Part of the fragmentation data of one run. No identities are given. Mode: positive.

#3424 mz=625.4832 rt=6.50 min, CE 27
527.3865: 999, 277.2155: 907, 148.8460: 824, 226.9504: 545, 148.8355: 509, 278.2190: 473, 216.9216: 450, 148.8562: 414, 189.1116: 341, 148.8663: 341, 261.1263: 337, 148.8249: 327, 81.0695: 315, 215.9723: 313, 462.2471: 308, 447.4077: 306, 344.2509: 288, 148.9252: 282

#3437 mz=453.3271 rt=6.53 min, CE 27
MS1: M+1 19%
453.3268: 999, 133.0848: 28, 239.1468: 21, 381.2947: 20, 365.2949: 19, 393.2597: 13, 104.8466: 13, 89.0591: 13, 78.9582: 12, 97.8991: 11, 124.9508: 11

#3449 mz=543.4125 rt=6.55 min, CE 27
336.2873: 999, 413.3167: 804, 525.3683: 722, 149.0733: 560, 261.1252: 125, 294.2772: 113, 265.2507: 77, 132.0470: 77, 319.2609: 73

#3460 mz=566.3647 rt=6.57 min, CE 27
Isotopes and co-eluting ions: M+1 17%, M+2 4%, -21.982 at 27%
566.3642: 999, 226.9503: 50, 548.3538: 17, 158.9628: 14, 436.3025: 11, 90.9760: 5

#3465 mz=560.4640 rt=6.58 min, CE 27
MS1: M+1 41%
288.9193: 999, 220.9329: 514, 109.1005: 312, 189.8606: 206, 427.7935: 196, 154.9265: 173, 152.0043: 169, 75.8752: 163

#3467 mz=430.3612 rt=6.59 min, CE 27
158.9630: 999, 90.9762: 651, 226.9498: 571, 166.0853: 556, 120.0800: 490, 339.3424: 348, 322.3171: 94, 112.0885: 73, 94.0942: 70, 240.0654: 69, 77.0283: 63

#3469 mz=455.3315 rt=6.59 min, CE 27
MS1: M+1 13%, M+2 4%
455.3313: 999, 89.0590: 44, 328.8326: 36, 133.0850: 26, 85.0278: 25, 306.7093: 22, 406.1727: 21, 398.4637: 20, 310.7516: 18, 339.2661: 18, 140.8750: 18, 184.0212: 17, 208.1971: 15

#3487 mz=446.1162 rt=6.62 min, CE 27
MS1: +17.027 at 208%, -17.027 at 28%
360.0262: 999, 359.0262: 362, 91.0569: 294, 342.0158: 154, 167.0546: 145, 149.0436: 129, 343.9956: 73, 341.0159: 72, 325.9844: 61, 92.0564: 57, 150.0428: 56, 89.0591: 54, 342.9941: 51, 225.0406: 41

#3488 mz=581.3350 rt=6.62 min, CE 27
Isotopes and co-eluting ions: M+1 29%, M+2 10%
581.3344: 999, 148.8451: 129, 148.8346: 78, 148.8653: 66, 81.0695: 62, 112.8637: 61, 401.0137: 57, 387.7650: 56, 148.8239: 56, 121.8793: 55, 148.8542: 44

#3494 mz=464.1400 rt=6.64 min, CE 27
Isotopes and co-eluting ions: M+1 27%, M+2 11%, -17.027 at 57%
361.0234: 999, 431.0839: 204, 359.0262: 193, 343.0127: 179, 360.0266: 164, 91.0569: 125, 149.0439: 100, 167.0544: 92

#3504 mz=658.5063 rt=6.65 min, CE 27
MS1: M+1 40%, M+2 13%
133.0851: 999, 89.0593: 759, 177.1108: 310, 459.2780: 159, 148.8394: 134, 148.8488: 131, 148.8293: 122, 148.8582: 119, 148.8192: 112, 103.8611: 83, 453.2324: 82, 587.6255: 81, 655.3979: 76, 483.2126: 74, 370.2486: 73, 87.9575: 65, 109.1394: 59

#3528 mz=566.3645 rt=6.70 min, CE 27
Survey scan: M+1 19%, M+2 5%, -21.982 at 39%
566.3642: 999, 226.9501: 112, 158.9627: 24, 548.3521: 13, 90.9761: 10, 517.8297: 9, 271.1801: 8, 110.0859: 8, 279.2170: 8, 175.0019: 8, 306.9905: 8, 177.8646: 8, 99.0773: 7, 162.1153: 7, 405.7218: 7

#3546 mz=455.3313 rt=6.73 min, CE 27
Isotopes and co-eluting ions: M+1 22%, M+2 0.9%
455.3312: 999, 173.4983: 15

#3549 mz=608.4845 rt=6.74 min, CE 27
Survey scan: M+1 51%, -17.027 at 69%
277.2143: 999, 309.2768: 916, 95.0851: 784, 387.3224: 726, 133.0852: 699, 121.1003: 664, 279.2298: 657, 123.1162: 648, 81.0694: 572, 555.4400: 549, 89.0592: 544, 107.0845: 544, 459.3442: 504, 291.2299: 447, 109.1004: 429, 575.9011: 421, 136.9702: 402, 426.6760: 399

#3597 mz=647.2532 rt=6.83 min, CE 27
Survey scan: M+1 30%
164.9194: 999, 232.9063: 683, 437.2999: 225, 142.9376: 171, 184.0726: 157, 459.3230: 76, 377.2801: 67, 519.3408: 47, 502.4388: 45, 307.1239: 41

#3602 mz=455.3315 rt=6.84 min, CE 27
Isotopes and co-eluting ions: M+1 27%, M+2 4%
455.3313: 999, 455.4064: 7, 455.2561: 7, 455.2715: 6, 455.3916: 5

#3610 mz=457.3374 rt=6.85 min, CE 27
457.3380: 999, 85.0280: 834, 398.3319: 171, 257.2652: 137, 86.0313: 128, 256.2617: 107, 227.1990: 101, 228.2024: 96

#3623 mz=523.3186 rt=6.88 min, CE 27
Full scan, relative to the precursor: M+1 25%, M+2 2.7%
455.3312: 999, 184.0721: 66, 463.3511: 42

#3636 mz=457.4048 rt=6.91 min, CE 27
457.4053: 999, 85.0279: 553, 257.2650: 349, 256.2616: 248, 228.2023: 246, 227.1989: 234, 398.3318: 113, 86.0313: 88, 229.2340: 64, 228.2301: 61, 256.2341: 57, 255.2301: 38

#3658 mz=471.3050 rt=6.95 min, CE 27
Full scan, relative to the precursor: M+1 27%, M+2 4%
471.3048: 999, 188.1265: 908, 406.9568: 331, 361.3748: 321, 296.2533: 307, 406.0511: 288, 161.1921: 287, 109.1400: 257

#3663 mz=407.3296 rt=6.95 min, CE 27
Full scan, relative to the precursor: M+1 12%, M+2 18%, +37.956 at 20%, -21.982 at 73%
361.3247: 999, 407.3299: 564, 360.3212: 54, 135.1157: 43, 81.0694: 41, 177.1615: 40

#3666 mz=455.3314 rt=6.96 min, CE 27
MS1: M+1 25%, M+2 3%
455.3311: 999, 455.2562: 7, 455.4063: 7, 455.2708: 5, 455.3910: 5

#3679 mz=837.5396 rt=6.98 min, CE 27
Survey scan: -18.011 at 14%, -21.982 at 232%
654.4744: 999, 778.4673: 302, 653.4691: 135, 837.5355: 84, 86.0957: 74, 184.0716: 55

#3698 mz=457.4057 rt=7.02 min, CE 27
228.2307: 999, 229.2342: 998, 256.2336: 946, 255.2302: 719, 457.4064: 369, 401.2216: 233, 85.0280: 181, 257.2651: 135, 227.1991: 106, 228.2033: 104, 256.2592: 102, 247.2445: 47, 246.2412: 40

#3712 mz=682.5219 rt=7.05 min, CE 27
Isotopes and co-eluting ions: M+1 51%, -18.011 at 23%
337.2726: 999, 184.0721: 985, 148.8460: 985, 553.3328: 918, 277.2141: 907, 552.3278: 873, 609.3947: 789, 148.8569: 711, 148.8352: 701, 351.2523: 672, 149.1313: 631, 109.1004: 555, 496.2657: 548, 353.2672: 515, 93.0693: 498, 95.0848: 495, 81.0694: 489, 427.1017: 470

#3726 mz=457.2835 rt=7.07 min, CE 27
229.2341: 999, 228.2307: 993, 256.2335: 971, 255.2301: 748, 401.2214: 514, 85.0280: 166, 257.2651: 128, 256.2591: 105, 227.1990: 101, 228.2032: 97, 345.1593: 66, 246.2412: 42

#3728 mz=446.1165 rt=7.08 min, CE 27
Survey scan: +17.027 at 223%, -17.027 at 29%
360.0264: 999, 91.0569: 322, 359.0258: 296, 149.0439: 193, 342.0164: 181, 167.0543: 154, 343.9952: 116, 148.8376: 78, 225.0413: 77, 341.0153: 69, 168.0539: 68, 325.9846: 67, 148.8477: 62, 148.8583: 57, 148.8273: 47, 150.0429: 41

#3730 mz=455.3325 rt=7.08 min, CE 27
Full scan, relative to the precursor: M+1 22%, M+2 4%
455.3311: 999, 173.4984: 13

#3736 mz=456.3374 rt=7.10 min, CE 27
228.2307: 999, 255.2302: 822, 456.3385: 110, 256.2618: 101, 85.0280: 100, 227.1992: 83, 246.2412: 41

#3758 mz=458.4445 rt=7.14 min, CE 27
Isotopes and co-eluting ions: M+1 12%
458.4443: 999, 229.2341: 130, 256.2335: 102, 228.2305: 96, 201.2031: 91, 257.2363: 86, 200.1995: 79, 284.2647: 79, 285.2676: 63, 230.2373: 59, 402.2248: 56, 255.2299: 51, 202.2063: 35, 283.2605: 30, 85.0280: 21, 257.2654: 15, 228.2023: 12, 227.1992: 12

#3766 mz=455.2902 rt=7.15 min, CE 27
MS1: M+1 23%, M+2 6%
173.5000: 999

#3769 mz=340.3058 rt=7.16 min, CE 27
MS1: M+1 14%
340.3057: 999, 95.0851: 231, 81.0695: 183, 109.1007: 179, 121.1005: 169, 107.0850: 150, 216.1812: 147, 123.1161: 146, 135.1160: 134, 147.1160: 127, 159.1160: 115, 119.0850: 112, 270.2283: 109, 133.1005: 106, 161.1316: 106, 96.0885: 105, 230.1967: 103, 162.1349: 102

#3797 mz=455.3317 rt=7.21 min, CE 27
455.3313: 999, 455.4062: 7, 455.2559: 6

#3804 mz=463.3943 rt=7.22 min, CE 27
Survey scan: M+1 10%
360.0266: 999, 359.0261: 373, 430.0869: 203, 342.0162: 188, 91.0570: 134, 149.0439: 117, 167.0542: 90, 341.0155: 68, 361.0238: 66

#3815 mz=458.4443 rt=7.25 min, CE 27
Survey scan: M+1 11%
458.4446: 999, 201.2031: 203, 200.1996: 175, 285.2676: 165, 284.2646: 159, 202.2062: 82, 283.2613: 62, 229.2343: 13, 256.2338: 12, 257.2367: 9, 228.2305: 8

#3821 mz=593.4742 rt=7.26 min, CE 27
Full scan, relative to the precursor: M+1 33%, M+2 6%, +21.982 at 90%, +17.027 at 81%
164.9195: 999, 142.9377: 190, 295.2244: 149, 277.2143: 142, 279.2304: 49, 95.0849: 46, 147.1158: 46

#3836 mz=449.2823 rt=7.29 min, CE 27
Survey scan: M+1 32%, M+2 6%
381.2950: 999, 90.9762: 450, 329.2408: 41

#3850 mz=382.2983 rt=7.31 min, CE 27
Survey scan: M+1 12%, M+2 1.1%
382.2984: 999, 116.0699: 50, 126.0903: 19, 78.9855: 9

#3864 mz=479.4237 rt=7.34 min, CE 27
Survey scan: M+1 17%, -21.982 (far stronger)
479.4235: 999, 200.1996: 464, 201.2031: 371, 229.2332: 28, 338.2741: 24

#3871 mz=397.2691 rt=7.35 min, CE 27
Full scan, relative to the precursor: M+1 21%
95.0850: 999, 249.8209: 792, 224.0027: 749, 271.2397: 747, 109.1002: 732, 377.7520: 666, 105.9028: 635

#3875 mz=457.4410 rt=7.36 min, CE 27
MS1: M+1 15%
457.4414: 999, 200.1996: 255, 284.2646: 254, 201.2030: 196, 283.2612: 140, 229.2342: 17, 256.2336: 17, 228.2307: 16, 255.2302: 11

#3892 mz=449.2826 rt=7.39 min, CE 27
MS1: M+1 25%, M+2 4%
381.2949: 999, 90.9762: 415, 329.2391: 43

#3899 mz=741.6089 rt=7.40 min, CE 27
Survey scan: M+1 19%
382.2986: 999, 381.2947: 804, 383.3018: 706, 440.3403: 111, 232.9061: 81, 164.9196: 81, 408.1268: 61, 332.1917: 56, 184.0727: 55, 418.9327: 51, 303.9951: 49, 187.1765: 48, 89.0267: 44, 498.8387: 44, 523.0845: 43

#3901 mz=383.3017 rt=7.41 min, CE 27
383.3015: 999, 109.1006: 122, 81.0695: 119, 359.1101: 99, 274.3308: 98, 260.7675: 92, 236.0266: 89, 124.9014: 89, 100.9781: 83

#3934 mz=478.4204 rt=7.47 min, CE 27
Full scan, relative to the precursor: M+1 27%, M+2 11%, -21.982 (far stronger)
478.4199: 999, 200.1995: 703, 228.2309: 95, 337.2703: 94

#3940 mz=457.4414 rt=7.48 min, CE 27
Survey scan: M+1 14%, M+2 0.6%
457.4415: 999, 200.1997: 260, 284.2647: 236, 201.2032: 179, 283.2614: 136, 229.2342: 30, 228.2308: 29, 256.2337: 26, 255.2301: 19, 85.0281: 11, 218.2101: 11

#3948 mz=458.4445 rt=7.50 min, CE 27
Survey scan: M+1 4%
458.4445: 999, 201.2030: 203, 284.2646: 174, 200.1996: 156, 285.2674: 141, 202.2064: 77, 283.2612: 55, 256.2333: 33, 229.2335: 28, 257.2363: 24, 228.2306: 16, 326.7273: 11, 219.2127: 11, 405.8076: 11, 283.2458: 9, 151.8573: 9, 402.2235: 9, 282.9497: 8

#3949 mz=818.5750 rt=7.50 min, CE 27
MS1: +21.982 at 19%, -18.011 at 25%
184.0721: 999, 185.0756: 129, 635.4600: 107, 186.0764: 47, 86.0960: 40

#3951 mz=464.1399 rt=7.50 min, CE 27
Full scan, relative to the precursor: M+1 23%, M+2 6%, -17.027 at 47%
361.0233: 999, 343.0131: 212, 359.0258: 187, 431.0842: 178, 360.0266: 169, 91.0570: 131, 149.0440: 110, 167.0541: 82, 342.0157: 50, 341.0149: 41

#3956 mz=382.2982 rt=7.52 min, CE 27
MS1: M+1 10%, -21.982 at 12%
382.2985: 999, 116.0700: 77, 306.3369: 35, 183.1327: 35, 158.8743: 31, 130.9724: 29, 157.9886: 28

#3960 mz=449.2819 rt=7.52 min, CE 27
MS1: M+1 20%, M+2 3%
381.2949: 999, 90.9762: 430, 329.2404: 45

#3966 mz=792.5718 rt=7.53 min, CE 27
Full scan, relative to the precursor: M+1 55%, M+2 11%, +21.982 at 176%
184.0721: 999, 185.0756: 44

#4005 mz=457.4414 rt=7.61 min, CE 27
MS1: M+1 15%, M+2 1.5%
457.4413: 999, 200.1996: 252, 284.2646: 232, 201.2030: 192, 283.2611: 144, 228.2307: 32, 256.2333: 29, 229.2340: 29, 255.2301: 21, 85.0280: 13

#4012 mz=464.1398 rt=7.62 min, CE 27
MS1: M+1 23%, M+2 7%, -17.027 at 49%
361.0234: 999, 431.0838: 211, 359.0258: 182, 360.0258: 157, 343.0129: 156, 91.0569: 132, 167.0545: 100, 149.0439: 94, 344.9907: 53

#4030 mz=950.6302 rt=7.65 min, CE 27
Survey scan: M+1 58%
259.1674: 999

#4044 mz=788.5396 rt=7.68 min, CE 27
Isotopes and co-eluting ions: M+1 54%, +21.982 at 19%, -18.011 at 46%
184.0721: 999

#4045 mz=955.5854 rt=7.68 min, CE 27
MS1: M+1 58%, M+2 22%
955.5827: 999, 164.9194: 174, 409.2421: 80, 197.8562: 62, 322.2143: 57, 525.5905: 57, 414.3644: 52, 186.0068: 52, 129.9776: 51, 160.0546: 49

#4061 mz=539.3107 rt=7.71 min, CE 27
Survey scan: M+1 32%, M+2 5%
142.9377: 999

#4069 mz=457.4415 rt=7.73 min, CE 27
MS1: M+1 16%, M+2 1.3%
457.4414: 999, 200.1996: 246, 284.2646: 240, 201.2031: 178, 283.2613: 121, 256.2338: 27, 228.2310: 25, 229.2339: 23, 255.2296: 19, 102.0908: 10

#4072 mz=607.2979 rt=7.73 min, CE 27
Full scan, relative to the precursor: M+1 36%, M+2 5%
164.9194: 999, 142.9377: 138

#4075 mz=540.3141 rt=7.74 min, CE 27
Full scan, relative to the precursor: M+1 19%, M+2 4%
142.9377: 999, 133.0851: 84, 89.0593: 71, 340.3185: 55, 327.1989: 47

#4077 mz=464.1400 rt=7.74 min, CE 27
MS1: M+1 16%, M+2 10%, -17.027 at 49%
361.0234: 999, 431.0842: 229, 359.0262: 217, 360.0262: 177, 343.0128: 173, 167.0543: 111, 91.0569: 107, 149.0438: 88, 151.0405: 49

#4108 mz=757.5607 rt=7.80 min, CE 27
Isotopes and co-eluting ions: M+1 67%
279.2295: 999, 280.2330: 856, 598.4879: 494, 261.2197: 278, 184.0721: 237, 297.2414: 178, 81.0694: 128, 262.2231: 120, 405.7691: 101, 298.7266: 92, 139.0174: 88, 732.7360: 88, 363.4034: 87, 173.1312: 87, 508.7194: 86, 193.9406: 83, 128.9622: 82, 657.7299: 81

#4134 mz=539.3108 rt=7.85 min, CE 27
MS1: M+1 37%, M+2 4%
142.9377: 999

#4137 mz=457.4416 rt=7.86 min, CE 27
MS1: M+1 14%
457.4414: 999, 200.1996: 246, 284.2645: 224, 201.2031: 176, 283.2611: 152, 228.2306: 32, 229.2343: 28, 256.2334: 23, 255.2302: 18, 85.0279: 10

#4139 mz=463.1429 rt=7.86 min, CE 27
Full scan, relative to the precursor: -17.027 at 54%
360.0265: 999, 359.0259: 339, 430.0868: 195, 342.0159: 172, 91.0570: 128, 149.0440: 107, 167.0544: 106, 341.0154: 72

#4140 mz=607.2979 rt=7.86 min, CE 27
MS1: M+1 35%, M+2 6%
164.9194: 999, 142.9377: 125

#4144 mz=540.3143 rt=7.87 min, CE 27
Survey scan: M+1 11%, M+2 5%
142.9377: 999, 133.0852: 142, 340.3186: 105, 89.0592: 97, 327.1991: 68

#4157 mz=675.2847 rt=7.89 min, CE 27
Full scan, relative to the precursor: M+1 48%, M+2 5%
164.9194: 999, 232.9063: 749, 142.9376: 216, 551.3032: 41

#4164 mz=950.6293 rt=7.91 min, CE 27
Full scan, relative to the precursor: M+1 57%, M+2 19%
259.1674: 999, 203.1054: 47

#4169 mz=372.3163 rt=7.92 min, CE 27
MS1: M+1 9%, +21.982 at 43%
129.0538: 999, 111.0435: 996, 147.0642: 671, 101.0592: 539, 130.0571: 419, 112.0467: 311, 148.0675: 215, 102.0625: 139, 83.0487: 72, 109.1009: 48

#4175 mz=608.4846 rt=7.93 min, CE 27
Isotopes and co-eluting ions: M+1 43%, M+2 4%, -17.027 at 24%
164.9195: 999, 293.2090: 220, 275.1989: 161, 142.9376: 131, 195.1367: 104, 277.2144: 73, 279.2299: 71, 151.1107: 65, 95.0850: 57, 133.1003: 44, 149.1318: 44, 81.0693: 42

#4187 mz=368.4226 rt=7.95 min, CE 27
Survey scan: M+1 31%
368.4225: 999, 173.5019: 25

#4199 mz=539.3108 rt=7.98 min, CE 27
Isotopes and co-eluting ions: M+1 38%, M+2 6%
142.9377: 999

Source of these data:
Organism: Helicoverpa armigera
MS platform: Thermo Fusion Tribrid Orbitrap
Study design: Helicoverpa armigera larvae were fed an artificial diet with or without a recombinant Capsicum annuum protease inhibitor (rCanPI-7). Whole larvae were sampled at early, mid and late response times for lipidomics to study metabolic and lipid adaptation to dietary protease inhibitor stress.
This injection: medium: artificial diet; material: whole larvae; method: positive mode; treatment: artificial diet (control); time: mid response (12-24 h)
Title: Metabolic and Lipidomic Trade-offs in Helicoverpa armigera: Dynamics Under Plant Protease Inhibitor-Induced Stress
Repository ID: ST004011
